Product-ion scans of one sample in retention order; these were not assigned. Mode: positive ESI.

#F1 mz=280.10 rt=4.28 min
90.9482:35 113.0601:500 114.0633:36 118.9428:124 136.9532:93 149.0233:999 150.0267:100 160.9895:356 161.9919:24 176.9846:32 177.0049:35 179.0001:836 180.0025:60 197.0106:28 208.8830:41 226.8934:71 252.8831:24 255.8803:27

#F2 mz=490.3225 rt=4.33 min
59.0500:883 60.0533:24 73.0655:37 87.0447:89 89.0603:999 90.0636:38 103.0758:805 104.0789:43 117.0912:21 133.0861:354 134.0895:31 147.1016:115 177.1124:40

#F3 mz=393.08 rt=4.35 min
113.0601:432 133.0859:31 149.0234:999 150.0266:115 167.0340:88 223.0638:36 225.0611:56 227.0397:50 263.0428:29 286.0096:36 287.0073:73 288.0071:95 289.0046:47 301.0591:77 335.1294:68 357.0677:33 358.0676:138 359.0658:68

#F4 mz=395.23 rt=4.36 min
113.0601:999 114.0635:83 133.0860:104 149.0235:100 150.0268:53 221.9610:58 239.9718:62 253.1413:44 263.0415:45 276.0812:64 292.0053:60 295.2014:65 308.8081:43 335.1302:208 336.1343:50 340.8220:58 355.8300:42 393.2097:149

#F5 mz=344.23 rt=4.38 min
98.9846:999 102.0917:40 133.0860:87 174.9921:490 176.9890:102 250.9999:91 252.9968:55

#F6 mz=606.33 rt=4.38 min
167.0554:73 175.0962:176 177.1121:999 195.1225:35 201.0760:88 219.1225:31 221.1379:136 225.0429:189 239.0950:213 245.1013:73 261.1321:33 263.1113:67 265.1638:31 283.1740:69 289.1277:39 299.0614:103 327.1993:37 371.2256:35

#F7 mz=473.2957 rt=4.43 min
59.0500:967 60.0533:34 73.0292:28 73.0655:39 87.0447:360 88.0482:20 89.0603:999 90.0635:47 103.0758:729 104.0791:47 113.0603:26 117.0913:22 131.0704:45 133.0861:257 147.1018:51

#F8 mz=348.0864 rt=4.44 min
55.9353:28 89.0603:51 90.9483:26 98.9847:999 116.9950:31 151.9767:44 171.9817:57 174.9921:88 176.9891:79 183.9818:28 201.9923:80 217.9851:36 235.9965:30 245.9819:173 263.9924:160 288.8489:24 305.8522:60 306.8597:42

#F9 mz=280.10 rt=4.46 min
90.9482:36 113.0600:640 114.0633:45 118.9428:152 131.9869:24 136.9532:112 149.0233:887 150.0266:89 160.9894:416 161.9918:26 176.9846:36 177.0049:43 179.0000:999 180.0024:65 197.0105:33 208.8829:36 226.8933:62 230.8682:24

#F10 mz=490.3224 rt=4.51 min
59.0499:913 60.0532:38 87.0445:66 89.0602:999 90.0635:47 103.0758:867 104.0791:43 133.0860:338 134.0890:24 147.1015:113 177.1121:26

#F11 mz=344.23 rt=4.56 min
98.9846:999 102.0917:54 133.0860:90 174.9921:491 176.9890:105 250.9999:90 252.9967:51

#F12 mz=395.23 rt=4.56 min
113.0600:999 114.0633:73 133.0859:73 139.0753:27 149.0231:60 150.0266:29 221.9601:27 239.9703:25 253.1399:30 263.0417:36 276.0805:46 292.0062:30 295.2009:29 308.8065:33 335.1294:128 340.8184:34 355.8287:26 393.2088:131

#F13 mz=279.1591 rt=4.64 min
57.0708:190 69.0342:25 72.9378:31 89.9405:28 90.9483:53 113.0601:948 114.0634:61 118.9429:282 136.9533:212 149.0234:999 150.0267:99 160.9895:285 176.9848:39 177.0051:32 179.0002:635 180.0027:42 208.8830:50 226.8933:68

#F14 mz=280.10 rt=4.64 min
90.9482:36 113.0600:999 114.0633:73 118.9427:115 136.9531:88 149.0232:914 150.0266:89 160.9894:317 176.9845:29 177.0049:33 179.0000:747 180.0025:55 197.0105:25 208.8828:56 226.8933:101 230.8679:24 252.8834:43 255.8809:28

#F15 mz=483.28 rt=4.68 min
139.0753:28 157.0848:48 167.0929:34 177.1123:29 183.0653:25 185.0812:56 211.0939:40 223.0635:24 227.0914:53 229.1069:70 253.1409:999 254.1445:135 336.8033:23 425.8270:46 429.7527:40 439.7487:23 443.8401:24 481.2617:294

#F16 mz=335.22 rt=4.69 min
98.9847:584 102.0680:281 124.0809:183 133.0860:999 158.9951:115 176.9876:111 177.1122:297 220.9954:197 236.8779:114 239.0057:116 245.0691:205 254.8884:195 263.0420:141 263.0802:129 265.0373:118 277.1094:130 288.8488:172 306.8594:183

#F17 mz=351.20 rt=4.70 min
98.9846:104 113.0600:999 114.0634:74 133.0860:88 176.9884:41 220.9952:41 237.9932:58 245.9819:113 246.9850:54 249.0785:37 263.0419:116 263.9922:76 264.9948:39 265.0374:55 281.0524:49 291.1246:46 307.8524:42 349.1833:59

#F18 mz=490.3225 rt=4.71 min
59.0500:808 60.0533:29 70.0660:31 73.0293:51 73.0656:33 87.0447:115 89.0603:999 90.0636:44 103.0394:26 103.0758:713 104.0792:48 113.0602:99 117.0913:24 131.0703:31 133.0861:345 134.0892:34 147.1016:102 177.1124:30

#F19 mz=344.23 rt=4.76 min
98.9847:999 102.0918:67 133.0860:157 139.0323:26 161.0456:50 174.9922:499 176.9892:101 177.1122:32 183.0588:29 248.0338:25 251.0000:86 252.9969:49 292.0596:21

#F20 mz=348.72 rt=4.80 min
98.9847:999 102.0680:68 113.0601:669 133.0861:268 174.9921:215 176.9892:304 201.9921:82 217.9859:68 235.9975:68 237.9932:60 245.9819:695 246.9851:82 263.0423:99 263.9925:520 288.8492:120 305.8522:135 306.8594:128 307.8504:72

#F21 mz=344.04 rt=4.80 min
98.9847:999 102.0918:52 114.0917:21 133.0860:151 174.9922:494 176.9891:99 177.1122:39 250.9999:92 252.9968:51

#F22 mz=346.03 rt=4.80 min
98.9847:999 102.0918:24 133.0860:81 174.9922:394 176.9891:157 201.9919:20 245.9819:187 251.0000:62 252.9969:63 263.9925:125 288.8489:34 305.8517:51 306.8593:34

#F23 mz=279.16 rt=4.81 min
90.9482:28 113.0600:591 114.0633:36 118.9428:149 136.9531:103 149.0233:719 150.0266:71 158.9742:28 160.9894:439 161.9916:24 176.9846:45 177.0049:52 179.0000:999 180.0025:62 197.0104:34 208.8828:33 226.8933:62 255.8807:33

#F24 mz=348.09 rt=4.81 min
98.9847:999 102.0680:56 113.0601:41 133.0860:186 171.9813:38 174.9921:272 176.9892:240 177.1122:37 201.9924:46 245.9819:453 246.9852:48 252.9969:74 263.9924:305 288.0294:40 288.8488:80 305.8518:109 306.8593:92 307.8513:40

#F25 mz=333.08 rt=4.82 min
98.9846:999 100.9888:37 102.0680:42 124.0808:29 133.0860:128 174.9918:50 176.9892:103 177.1122:42 205.0007:23 220.9950:35 239.0052:22 245.0694:41 263.0423:39 263.0804:31 288.8493:53 306.8596:55

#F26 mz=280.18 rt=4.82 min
90.9482:40 113.0600:517 114.0633:36 118.9428:161 131.9870:23 136.9532:111 149.0233:690 150.0266:70 158.9740:23 160.9895:418 161.9917:25 176.9847:28 177.0050:40 179.0000:999 180.0026:74 197.0105:39 208.8830:29 226.8934:55

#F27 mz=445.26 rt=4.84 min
123.1170:37 149.0449:178 167.0554:248 168.0556:28 216.1230:140 223.0637:41 225.0429:129 230.1386:177 231.1419:24 324.9859:78 325.9871:27 341.0167:69 342.0170:28 342.9953:94 343.9972:33 359.0281:999 360.0285:346 361.0260:226

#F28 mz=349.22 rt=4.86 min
98.9847:511 102.0680:198 113.0601:999 124.0809:106 133.0860:563 174.9918:85 176.9892:175 177.1122:107 201.9923:60 245.9819:508 246.9856:59 263.0421:88 263.9926:335 281.0524:61 288.8484:55 305.8521:81 306.8594:77 307.8511:64

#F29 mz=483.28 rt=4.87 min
139.0754:25 157.0852:36 167.0928:68 176.1286:29 177.1125:35 183.0653:34 185.0809:65 211.0949:30 227.0914:27 253.1409:999 254.1442:161 340.8205:31 343.6739:53 363.7160:31 425.8276:35 429.7541:28 440.7522:28 481.2619:322

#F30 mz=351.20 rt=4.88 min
98.9846:81 102.0680:135 113.0601:999 114.0635:67 124.0810:70 133.0860:445 134.0896:46 176.9884:39 177.1120:85 220.9962:37 237.9939:41 245.9819:70 246.9855:41 263.0420:84 263.9928:49 281.0531:40 291.1254:55 349.1830:51

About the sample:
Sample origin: Theonella swinhoei
MS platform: Q Exactive
Preparation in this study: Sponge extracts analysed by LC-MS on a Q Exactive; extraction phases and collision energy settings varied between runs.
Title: Theonella swinhoei (white chemotype)
